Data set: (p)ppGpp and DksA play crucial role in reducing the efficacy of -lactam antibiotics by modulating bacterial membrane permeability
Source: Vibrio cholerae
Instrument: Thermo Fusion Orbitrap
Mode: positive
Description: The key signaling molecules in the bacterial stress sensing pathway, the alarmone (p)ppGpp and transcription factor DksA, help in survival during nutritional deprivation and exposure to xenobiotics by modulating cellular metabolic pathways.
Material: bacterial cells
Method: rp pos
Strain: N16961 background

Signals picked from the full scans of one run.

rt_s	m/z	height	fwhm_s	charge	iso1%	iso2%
595	583.255	1.9e4	11	-	-	-
595	312.197	1.8e4	39	-	-	-
595	728.484	1.6e4	26	-	-	-
595	595.919	1.1e4	12	-	-	-
596	695.486	4.5e4	48	-	-	-
596	379.282	4.2e4	12	-	-	-
596	331.188	2.8e4	7	-	-	-
596	325.271	2.8e4	7	-	-	-
596	225.185	2.4e4	16	-	-	-
596	303.289	2.4e4	9	-	-	-
596	714.495	2.4e4	35	-	-	-
596	243.196	1.9e4	11	-	-	-
596	293.210	1.8e4	18	-	-	-
596	374.327	1.8e4	9	-	-	-
596	760.578	1.7e4	7	-	-	-
596	320.316	1.4e4	9	-	-	-
596	776.424	1.2e4	34	-	-	-
596	511.304	1.0e4	14	-	-	-
596	329.172	1.0e4	19	-	-	-
596	129.091	9.2e3	39	-	-	-
598	267.157	4.7e4	12	-	-	-
598	289.141	4.1e4	9	-	-	-
598	209.154	4.0e4	11	-	-	-
598	371.327	3.9e4	7	-	-	-
598	672.526	3.9e4	9	-	-	-
598	340.357	3.0e4	23	-	-	-
598	677.481	2.9e4	7	-	-	-
598	611.473	2.2e4	7	-	-	-
598	337.075	1.4e4	11	-	-	-
598	229.180	1.3e4	18	-	-	-
598	231.137	1.3e4	18	-	-	-
598	191.179	1.3e4	9	-	-	-
598	773.521	1.2e4	35	-	-	-
598	392.288	9.0e3	37	-	-	-
600	633.455	4.6e4	9	-	-	-
600	221.117	4.6e4	7	-	-	-
600	291.196	4.5e4	12	-	-	-
600	523.420	3.8e4	9	-	-	-
600	567.447	3.3e4	7	-	-	-
600	227.201	2.9e4	32	-	-	-
600	247.169	2.4e4	14	-	-	-
600	635.448	1.7e4	32	-	-	-
600	360.324	1.7e4	58	-	-	-
600	751.537	1.3e4	34	-	-	-
600	731.482	1.2e4	32	-	-	-
602	408.369	4.9e4	9	-	-	-
602	479.394	4.9e4	9	-	-	-
602	257.151	4.5e4	7	-	-	-
602	435.368	3.9e4	7	-	-	-
602	381.261	3.7e4	7	-	-	-
602	228.269	3.5e4	14	-	-	-
602	300.290	2.7e4	7	-	-	-
602	213.185	2.5e4	386	-	-	-
602	325.238	1.2e4	23	-	-	-
602	289.274	1.1e4	51	-	-	-
604	508.340	2.1e4	7	-	-	-
604	579.525	1.5e4	46	-	-	-
604	208.170	1.5e4	7	-	-	-
604	321.206	1.3e4	30	-	-	-
604	713.515	1.1e4	28	-	-	-
605	163.112	5.0e4	18	-	-	-
605	219.174	4.9e4	28	-	-	-
605	693.514	3.8e4	28	-	-	-
605	233.154	3.8e4	9	-	-	-
605	446.228	3.8e4	5	-	-	-
605	386.733	3.7e4	35	2	42	-
605	288.253	3.7e4	16	-	-	-
605	275.201	2.8e4	44	-	-	-
605	762.503	2.4e4	32	-	-	-
605	271.168	2.2e4	9	-	-	-
605	551.894	1.9e4	12	-	-	-
605	785.463	1.9e4	39	1	48	-
605	303.196	1.6e4	56	-	-	-
605	563.503	1.5e4	33	-	-	-
605	790.431	1.5e4	35	-	-	-
605	273.185	1.4e4	26	-	-	-
605	679.510	1.4e4	44	-	-	-
605	551.504	1.1e4	37	-	-	-
605	305.211	9.4e3	11	-	-	-
607	237.185	4.7e4	9	-	-	-
607	269.211	3.9e4	11	-	-	-
607	332.279	3.7e4	16	-	-	-
607	715.510	2.7e4	64	-	-	-
607	734.533	2.4e4	25	-	-	-
607	371.259	2.0e4	48	-	-	-
607	259.206	1.8e4	14	-	-	-
607	774.460	1.5e4	7	-	-	-
607	760.452	1.2e4	28	-	-	-
607	527.403	1.2e4	9	-	-	-
607	151.045	1.1e4	60	-	-	-
607	130.159	1.1e4	85	-	-	-
607	736.504	1.1e4	34	-	-	-
609	281.172	4.6e4	12	-	-	-
609	259.190	3.3e4	12	-	-	-
609	373.219	3.2e4	35	-	-	-
609	298.347	2.6e4	7	-	-	-
609	279.232	2.2e4	11	-	-	-
609	723.998	1.9e4	25	-	-	-
609	251.201	1.6e4	23	-	-	-
609	717.968	1.6e4	25	-	-	-
609	731.983	1.5e4	14	-	-	-
609	304.230	1.5e4	25	-	-	-
609	737.986	1.4e4	16	-	-	-
609	532.358	1.3e4	9	-	-	-
611	412.379	4.4e4	12	-	-	-
611	357.243	3.7e4	39	-	-	-
611	529.880	2.1e4	11	2	59	-
611	272.204	2.1e4	37	-	-	-
611	365.733	1.2e4	39	-	-	-
612	217.159	4.9e4	11	-	-	-
612	551.494	4.6e4	53	-	-	-
612	402.358	4.4e4	5	-	-	-
612	337.136	3.0e4	7	-	-	-
612	537.535	2.8e4	35	1	40	-
612	475.297	2.4e4	18	-	-	-
612	214.217	2.4e4	9	-	-	-
612	261.185	2.0e4	21	-	-	-
612	317.211	1.5e4	46	-	-	-
612	882.570	9.1e3	11	-	-	-
614	207.174	4.9e4	14	-	-	-
614	181.050	4.2e4	7	-	-	-
614	370.758	4.0e4	42	-	-	-
614	352.248	3.0e4	9	-	-	-
614	480.213	2.6e4	7	-	-	-
614	444.405	2.4e4	14	-	-	-
614	366.228	2.2e4	7	-	-	-
614	745.558	1.4e4	65	-	-	-
614	191.972	8.8e3	12	-	-	-
616	427.378	5.1e4	19	1	32	-
616	345.300	4.6e4	7	-	-	-
616	362.326	4.6e4	7	-	-	-
616	507.867	2.3e4	14	-	-	-
616	257.190	1.3e4	46	-	-	-
618	195.174	3.6e4	9	-	-	-
618	315.196	3.1e4	7	-	-	-
618	449.360	2.8e4	25	-	-	-
618	417.139	2.5e4	7	-	-	-
618	289.216	2.4e4	25	-	-	-
618	485.854	2.0e4	9	-	-	-
618	375.287	1.8e4	9	-	-	-
618	401.167	1.7e4	7	-	-	-
618	297.083	1.5e4	30	-	-	-
618	701.993	9.9e3	12	-	-	-
619	228.196	4.9e4	10	-	-	-
619	539.262	1.5e4	9	-	-	-
619	225.221	1.3e4	21	-	-	-
619	208.154	8.1e3	12	-	-	-
621	269.211	3.6e4	9	-	-	-
621	357.261	3.0e4	9	-	-	-
621	253.216	2.3e4	21	-	-	-
621	313.235	2.3e4	9	-	-	-
621	469.329	1.5e4	16	-	-	-
621	352.306	1.5e4	12	-	-	-
621	295.226	1.4e4	9	-	-	-
621	141.164	8.3e3	41	-	-	-
623	447.347	3.6e4	16	-	-	-
623	484.385	3.3e4	9	-	-	-
623	401.288	3.1e4	9	-	-	-
623	572.437	2.9e4	10	-	-	-
623	445.314	2.6e4	9	-	-	-
623	556.530	2.6e4	18	-	-	-
623	440.358	2.5e4	16	-	-	-
623	489.340	2.4e4	9	-	-	-
623	439.246	2.4e4	12	-	-	-
623	533.366	1.9e4	9	-	-	-
623	396.332	1.9e4	14	-	-	-
623	339.253	1.2e4	28	-	-	-
623	273.221	1.1e4	10	-	-	-
623	209.190	9.5e3	21	-	-	-
623	183.174	8.5e3	12	-	-	-
623	703.001	7.6e3	14	-	-	-
625	663.453	3.5e4	7	-	-	-
625	528.412	3.5e4	9	-	-	-
626	696.473	4.8e4	14	2	94	-
626	563.265	3.3e4	9	-	-	-
626	744.554	3.1e4	49	-	-	-
626	704.459	2.5e4	16	2	78	-
626	688.986	2.2e4	12	-	-	-
626	277.217	2.1e4	33	-	-	-
626	395.240	2.0e4	12	-	-	-
626	709.982	1.8e4	32	2	125	-
626	616.463	1.8e4	12	-	-	-
626	718.975	1.6e4	18	-	-	-
626	390.285	1.6e4	11	-	-	-
626	621.418	1.6e4	11	-	-	-
626	577.393	1.6e4	12	-	-	-
626	708.455	1.5e4	34	-	-	-
626	393.298	1.2e4	55	-	-	-
626	701.492	1.0e4	14	-	-	-
628	764.417	2.7e4	32	1	49	-
628	380.222	1.4e4	25	-	-	-
628	448.350	1.2e4	12	-	-	-
630	312.363	4.8e4	11	-	-	-
630	531.408	2.4e4	23	-	-	-
630	395.277	2.4e4	11	-	-	-
630	538.519	1.9e4	18	-	-	-
630	422.303	1.0e4	7	-	-	-
632	284.331	5.2e4	11	-	-	-
632	429.405	4.7e4	11	1	27	-
632	545.416	4.6e4	9	1	34	-
